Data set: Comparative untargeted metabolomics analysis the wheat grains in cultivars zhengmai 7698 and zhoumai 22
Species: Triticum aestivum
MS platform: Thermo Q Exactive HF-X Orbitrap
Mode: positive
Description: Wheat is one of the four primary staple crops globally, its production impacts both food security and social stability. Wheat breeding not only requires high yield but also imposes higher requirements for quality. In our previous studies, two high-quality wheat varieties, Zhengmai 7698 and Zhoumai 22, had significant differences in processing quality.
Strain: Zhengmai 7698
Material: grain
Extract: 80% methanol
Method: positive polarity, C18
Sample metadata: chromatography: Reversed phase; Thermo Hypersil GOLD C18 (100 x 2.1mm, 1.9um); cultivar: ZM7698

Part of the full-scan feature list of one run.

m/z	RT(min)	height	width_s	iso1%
181.0496	6.31	6.0e6	5	-
233.1513	6.31	5.1e6	7	-
166.1202	6.31	4.5e6	4	-
226.1803	6.31	3.9e6	5	-
385.2929	6.32	7.5e6	4	26
485.3103	6.32	4.7e6	9	32
297.1857	6.32	4.2e6	27	-
413.2868	6.32	3.9e6	23	-
243.1106	6.32	3.3e6	67	-
221.1150	6.33	2.4e7	4	11
251.1254	6.33	1.7e7	5	14
181.1225	6.33	8.5e6	4	-
345.1673	6.33	8.3e6	5	18
211.1305	6.33	6.3e6	5	-
377.2795	6.33	5.8e6	5	27
335.1828	6.33	5.0e6	4	-
341.1358	6.33	4.5e6	3	-
439.3142	6.33	4.1e6	3	-
250.1778	6.34	2.5e7	3	13
293.1060	6.34	1.2e7	3	17
417.2734	6.34	1.0e7	2	25
228.1959	6.34	8.4e6	5	-
307.0853	6.34	7.7e6	3	-
411.2714	6.34	6.2e6	16	24
423.3191	6.34	5.7e6	3	-
325.1322	6.34	5.6e6	4	-
401.3374	6.34	5.4e6	4	21
401.2770	6.35	1.7e7	3	21
395.2906	6.35	8.6e6	5	22
375.2126	6.35	7.8e6	6	21
361.2847	6.37	1.4e7	4	27
279.0932	6.37	1.4e7	5	21
301.0753	6.37	1.3e7	5	22
289.1795	6.37	5.7e6	8	-
273.1848	6.37	4.1e6	8	-
369.1941	6.37	4.1e6	7	-
421.3173	6.37	3.5e6	5	-
329.1722	6.37	2.0e7	8	23
408.2853	6.37	2.0e7	4	26
291.1952	6.37	1.9e7	6	22
213.1461	6.37	1.0e7	4	-
223.6199	6.37	6.7e6	3	-
221.6038	6.37	5.4e6	3	-
460.2116	6.37	5.0e6	5	35
447.2924	6.37	4.9e6	6	-
313.1769	6.37	4.2e6	6	-
222.0725	6.37	4.1e6	4	-
687.2476	6.37	3.9e6	5	60
382.2109	6.37	3.8e6	4	-
406.1537	6.38	2.6e7	3	41
414.2149	6.38	1.5e7	5	22
238.0856	6.38	1.2e7	5	19
455.1547	6.38	1.1e7	5	46
466.2294	6.38	6.4e6	5	-
487.1049	6.38	5.7e6	5	-
599.2395	6.38	3.8e6	3	84
857.3049	6.38	3.7e6	2	-
267.1226	6.39	2.3e7	6	16
790.3790	6.39	1.6e7	4	51
477.1493	6.39	1.4e7	5	31
229.0804	6.39	1.1e7	5	28
493.1145	6.39	8.4e6	5	29
369.1695	6.39	7.1e6	5	32
213.0673	6.39	6.3e6	5	28
489.2265	6.39	6.2e6	3	-
281.1018	6.39	5.6e6	5	-
611.3033	6.39	5.4e6	6	34
119.0492	6.39	5.4e6	3	-
109.0651	6.39	4.7e6	6	-
102.2884	6.39	3.3e6	5	-
811.3083	6.40	1.2e7	6	47
451.2297	6.40	1.1e7	5	26
221.6064	6.40	5.5e6	5	-
245.0933	6.40	3.9e6	5	-
103.0545	6.40	3.3e6	4	-
363.2505	6.41	2.0e7	9	25
195.1018	6.41	6.9e6	4	-
291.2681	6.41	5.0e6	5	-
297.0710	6.41	3.8e6	4	-
105.0702	6.42	2.4e7	4	-
367.2816	6.42	2.1e7	5	21
311.2191	6.42	1.8e7	6	16
275.0888	6.42	1.0e7	4	-
432.2378	6.42	8.5e6	9	31
235.1670	6.42	3.8e6	8	-
401.2283	6.42	3.3e6	12	-
365.2662	6.44	1.7e7	6	25
613.3189	6.44	1.6e7	6	32
511.3235	6.44	5.5e6	6	25
289.2525	6.44	4.7e6	8	-
403.2437	6.44	4.3e6	16	-
361.2347	6.45	2.4e7	5	22
263.1254	6.45	1.9e7	5	12
321.2424	6.45	1.1e7	11	22
180.1359	6.46	2.1e7	4	10
509.3082	6.46	1.2e7	11	28
210.1489	6.46	4.6e6	4	-
253.1410	6.46	4.5e6	5	-
232.1309	6.47	1.2e7	4	15
339.0542	6.47	4.2e6	9	-
458.3628	6.48	1.2e7	8	32
242.2114	6.48	1.2e7	4	13
615.3344	6.48	6.0e6	7	32
257.2112	6.48	3.6e6	4	-
531.2577	6.49	8.8e6	4	35
264.0550	6.50	1.1e7	12	9
395.2903	6.50	8.9e6	4	22
265.0529	6.50	8.3e6	13	-
417.2737	6.50	3.8e6	5	-
446.3628	6.50	3.6e6	5	-
179.1067	6.51	2.0e7	4	13
221.1512	6.51	1.9e7	4	14
223.0637	6.51	1.8e7	15	-
348.9900	6.51	8.5e6	4	-
350.9869	6.51	8.1e6	4	-
213.1462	6.51	8.1e6	5	-
237.0794	6.51	8.0e6	20	-
269.0784	6.52	1.6e7	4	17
337.2095	6.52	6.8e6	6	19
241.1410	6.52	5.1e6	5	-
325.0267	6.52	3.6e6	14	-
247.1305	6.53	1.2e7	9	11
239.1618	6.53	1.1e7	5	16
407.2403	6.53	1.0e7	12	24
225.1485	6.53	5.1e6	4	-
412.3571	6.53	4.4e6	5	32
361.2848	6.54	1.6e7	4	23
335.1828	6.54	1.4e7	4	19
205.1200	6.55	9.5e6	4	-
183.1381	6.55	6.4e6	4	-
424.3572	6.55	4.2e6	4	40
440.3523	6.56	9.3e6	6	30
261.1463	6.56	8.0e6	6	18
438.1969	6.57	5.6e6	5	-
223.1669	6.57	5.3e6	6	-
239.1255	6.57	3.7e6	5	-
529.3340	6.58	4.6e6	5	31
227.1156	6.58	3.8e6	15	-
334.2351	6.59	2.1e7	12	20
403.2933	6.59	1.4e7	4	21
381.3110	6.59	1.0e7	4	23
309.2045	6.59	9.6e6	11	19
253.1774	6.59	7.6e6	4	-
415.0522	6.59	6.8e6	5	32
235.1322	6.59	4.3e6	6	-
363.3010	6.59	4.0e6	4	-
209.1177	6.59	4.0e6	4	-
317.2090	6.59	3.4e6	12	-
257.1149	6.60	1.5e7	5	17
311.1853	6.60	1.0e7	4	20
355.1498	6.60	7.5e6	5	18
337.2349	6.61	2.2e7	5	26
158.1540	6.61	1.9e7	4	11
423.1778	6.61	4.7e6	9	-
279.2321	6.61	3.7e6	5	-
406.3526	6.62	1.3e7	5	25
237.1123	6.62	7.6e6	5	-
256.2635	6.63	2.3e7	5	19
293.2109	6.63	1.6e7	5	18
249.1098	6.63	1.5e7	5	15
384.3082	6.63	1.3e7	4	23
355.1855	6.63	1.0e7	5	22
275.2005	6.63	8.7e6	5	24
149.0233	6.63	7.1e6	4	-
181.0496	6.63	3.9e6	6	-
381.1949	6.63	3.4e6	5	-
277.1790	6.64	7.8e6	6	21
299.1616	6.64	6.6e6	4	-
228.2687	6.64	4.5e6	5	-
339.1545	6.64	4.4e6	4	-
317.1723	6.65	1.6e7	5	19
263.1255	6.65	9.4e6	4	12
233.1513	6.65	5.1e6	5	-
278.0712	6.65	4.7e6	24	-
334.2951	6.65	4.5e6	4	-
174.1278	6.65	3.9e6	5	-
350.2298	6.66	1.5e7	5	21
332.2196	6.66	8.6e6	14	-
277.2160	6.66	8.6e6	5	21
357.2015	6.66	5.5e6	5	17
272.2585	6.66	4.6e6	5	-
308.2195	6.66	4.2e6	4	-
295.2265	6.66	3.9e6	6	-
271.1879	6.66	3.7e6	5	-
276.1934	6.66	3.6e6	4	-
237.1461	6.67	1.1e7	4	14
249.1825	6.67	9.0e6	5	-
290.2689	6.68	2.1e7	4	19
460.3781	6.68	7.4e6	4	-
133.0347	6.69	1.6e7	81	-
393.2243	6.69	1.3e7	5	24
353.1697	6.69	7.6e6	4	-
710.4603	6.69	3.4e6	4	44
261.1599	6.70	3.3e6	450	-
644.4513	6.71	1.5e7	3	32
243.0959	6.72	2.4e7	4	31
135.0804	6.72	2.1e7	6	11
281.1383	6.72	2.0e7	5	20
252.1012	6.72	1.3e7	4	26
867.3711	6.72	1.2e7	5	53
846.4413	6.72	9.4e6	3	49
227.0829	6.72	9.4e6	5	27
107.0858	6.72	5.5e6	4	-
133.0647	6.72	5.0e6	4	-
115.0544	6.72	4.6e6	6	-
397.2000	6.72	4.5e6	5	-
295.1176	6.72	3.5e6	5	-
117.0700	6.72	3.4e6	6	-
515.1361	6.72	3.4e6	4	-
505.1806	6.73	1.8e7	5	28
434.1848	6.73	1.7e7	3	62
460.2687	6.73	1.3e7	7	26
521.1460	6.73	1.2e7	5	29
483.1856	6.73	8.2e6	5	38
236.0881	6.73	7.0e6	3	-
259.1090	6.73	5.9e6	5	-
267.1567	6.73	5.4e6	4	-
514.3158	6.73	4.1e6	9	-
221.6088	6.73	3.7e6	5	-
446.2545	6.73	3.4e6	7	-
355.2454	6.74	5.9e6	5	28
249.1097	6.75	1.9e7	5	11
437.2385	6.75	8.7e6	5	25
456.1682	6.75	5.6e6	6	-
246.1465	6.75	3.8e6	4	-
271.2743	6.75	3.7e6	4	-
437.1642	6.76	1.5e7	2	32
253.1409	6.76	6.7e6	4	-
426.3727	6.77	2.2e7	4	36
265.1782	6.77	1.4e7	15	17
409.2562	6.77	1.2e7	13	29
414.2363	6.78	1.8e7	4	-
301.2849	6.78	1.2e7	4	20
240.2322	6.78	7.9e6	5	16
170.0965	6.78	7.6e6	4	14
259.1305	6.78	6.8e6	4	-
285.1436	6.78	5.7e6	7	-
414.3733	6.78	5.1e6	5	34
392.2542	6.78	4.5e6	4	28
428.3531	6.78	4.0e6	4	-
442.3678	6.79	6.7e6	5	29
523.2875	6.80	3.8e6	5	-
319.1879	6.80	7.7e6	5	17
221.1512	6.80	7.4e6	6	-
273.1461	6.80	3.4e6	5	-
381.3109	6.81	1.2e7	4	25
424.3571	6.81	5.9e6	5	30
289.1409	6.81	5.2e6	5	17
363.3003	6.81	3.5e6	4	-
403.2932	6.82	1.1e7	5	27
315.1566	6.82	9.9e6	5	16
293.1741	6.82	3.3e6	5	-
244.2636	6.83	2.6e7	4	15
304.2846	6.83	1.3e7	4	18
275.1618	6.83	4.8e6	5	-
433.3440	6.84	2.5e7	34	-
273.1097	6.84	1.8e7	4	16
149.0597	6.84	8.3e6	4	-
309.1226	6.84	7.7e6	4	16
373.2115	6.84	3.5e6	5	-
331.1049	6.84	3.5e6	4	-
251.1618	6.85	6.2e6	14	15
121.0286	6.85	6.1e6	4	-
304.2997	6.85	5.1e6	5	25
311.0802	6.85	5.0e6	4	-
217.0837	6.85	4.4e6	4	-
310.2353	6.87	5.6e6	5	-
336.2508	6.88	2.0e7	17	-
411.3620	6.88	1.4e7	50	-
310.2716	6.89	2.5e7	5	19
332.3158	6.89	5.1e6	4	20
297.2424	6.90	1.2e7	5	20
315.2530	6.90	6.4e6	4	18
359.2169	6.91	2.6e7	5	20
279.2319	6.91	2.2e7	5	21
353.1998	6.91	1.5e7	5	22
347.1829	6.91	5.5e6	5	20
261.2214	6.91	5.0e6	5	-
347.1252	6.91	4.1e6	5	-
278.2092	6.92	7.6e6	6	20
412.3657	6.92	4.1e6	42	-
206.1517	6.93	6.8e6	5	-
184.1697	6.93	6.4e6	5	-
413.0732	6.93	5.1e6	9	34
479.2614	6.94	1.2e7	3	26
313.0959	6.94	5.6e6	4	-
345.1221	6.94	5.6e6	4	-
347.2193	6.94	3.4e6	14	-
113.0236	6.95	6.9e6	4	-
267.0995	6.95	3.6e6	3	-
288.1483	6.96	6.4e6	4	-
244.2636	6.98	2.4e7	4	16
428.3888	6.98	8.0e6	4	31
525.3031	6.98	6.3e6	5	29
434.3476	7.00	8.3e6	31	-
299.1618	7.00	7.4e6	4	22
227.1156	7.00	5.1e6	144	-
174.1279	7.00	3.3e6	6	-
430.4046	7.02	5.8e6	4	32
243.1357	7.03	1.7e7	5	17
442.3680	7.03	1.2e7	5	35
338.2665	7.04	1.0e7	10	23
567.2929	7.05	1.5e7	5	35
351.2140	7.05	7.0e6	10	22
290.2090	7.06	1.5e7	9	-
430.3676	7.06	3.9e6	4	33
383.2774	7.06	3.5e6	13	-
223.0637	7.07	1.9e7	5	-
134.9965	7.07	1.3e7	174	-
253.1410	7.07	9.1e6	4	15
361.2349	7.07	5.8e6	12	20
353.0490	7.07	3.9e6	4	-
399.0454	7.07	3.4e6	4	-
367.2819	7.10	7.0e6	5	26
363.2506	7.11	9.4e6	8	21
374.2335	7.11	9.0e6	5	19
493.2803	7.11	8.5e6	4	33
489.0711	7.11	7.5e6	5	38
537.2449	7.11	5.7e6	4	33
241.1775	7.11	3.8e6	4	-
531.2371	7.11	3.8e6	5	36
352.2522	7.11	3.6e6	4	-
317.1722	7.13	3.4e6	7	-
311.2014	7.14	5.9e6	51	-
293.2106	7.14	5.2e6	14	23
331.1880	7.15	9.5e6	6	19
297.1857	7.15	6.7e6	43	-
389.2298	7.16	4.5e6	7	-
637.4800	7.17	5.4e6	53	-
301.1774	7.18	2.6e7	4	19
357.2014	7.18	5.7e6	7	19
323.1593	7.18	5.5e6	4	20
346.3316	7.18	4.6e6	5	23
302.3053	7.19	1.3e7	4	18
265.1775	7.19	6.4e6	5	-
269.1723	7.19	4.0e6	5	-
391.2453	7.20	2.0e7	5	24
359.2171	7.20	1.0e7	5	20
279.2318	7.20	8.1e6	4	21
385.2253	7.20	3.8e6	4	-
261.1376	7.20	3.4e6	4	-
299.1617	7.21	1.9e7	4	19
277.1796	7.21	1.0e7	5	17
555.3134	7.21	5.0e6	5	30
272.2583	7.24	2.2e7	5	19
241.1774	7.24	7.4e6	5	-
367.2454	7.24	6.3e6	8	17
393.2614	7.24	4.6e6	5	22
257.1512	7.25	1.6e7	5	15
183.1357	7.25	7.9e6	4	-
345.2747	7.25	7.1e6	4	17
574.3114	7.26	3.8e6	5	40
437.3389	7.28	9.3e6	24	31
444.3835	7.28	7.7e6	5	32
558.3167	7.28	4.4e6	7	33
279.1932	7.28	3.4e6	6	-
220.1673	7.29	9.7e6	5	13
362.2664	7.29	5.6e6	7	26
198.1854	7.30	6.8e6	5	-
288.1935	7.30	5.3e6	5	-
350.2664	7.30	4.2e6	25	-
338.3028	7.30	4.0e6	5	-
271.1668	7.31	2.2e7	5	21
298.2740	7.33	9.0e6	8	20
313.1774	7.33	3.4e6	13	-
278.2479	7.34	1.6e7	8	18
289.1752	7.34	7.5e6	5	16
245.1748	7.34	4.9e6	4	-
295.1880	7.34	4.7e6	4	-
208.1673	7.35	1.8e7	5	12
246.1465	7.35	1.2e7	5	15
395.2768	7.35	6.1e6	5	26
265.1775	7.35	5.7e6	5	-
350.2094	7.35	3.6e6	9	-
389.2660	7.36	1.1e7	5	26
332.2195	7.36	5.7e6	6	24
352.0905	7.36	5.2e6	46	-
240.2322	7.37	9.6e6	5	17
365.2774	7.38	2.2e7	5	20
343.2954	7.38	9.1e6	5	21
175.0279	7.38	3.5e6	154	-
369.2612	7.38	3.4e6	5	-
274.1777	7.41	5.1e6	4	-
339.2507	7.42	5.9e6	6	19
332.3159	7.42	5.8e6	4	21
272.2948	7.43	1.0e7	4	16
479.2975	7.43	5.1e6	5	26
351.2515	7.45	3.7e6	9	-
279.1590	7.47	2.4e7	9	-
317.1149	7.47	7.3e6	9	-
762.5041	7.47	6.8e6	86	47
873.4787	7.47	4.5e6	59	-
291.2293	7.47	4.5e6	6	-
511.3033	7.47	3.6e6	20	31
289.1748	7.48	7.6e6	5	14
409.2560	7.49	5.0e6	5	19
191.0856	7.49	1.2e7	4	18
338.3027	7.49	8.7e6	4	22
277.1199	7.49	7.2e6	4	18
262.1778	7.49	6.9e6	6	18
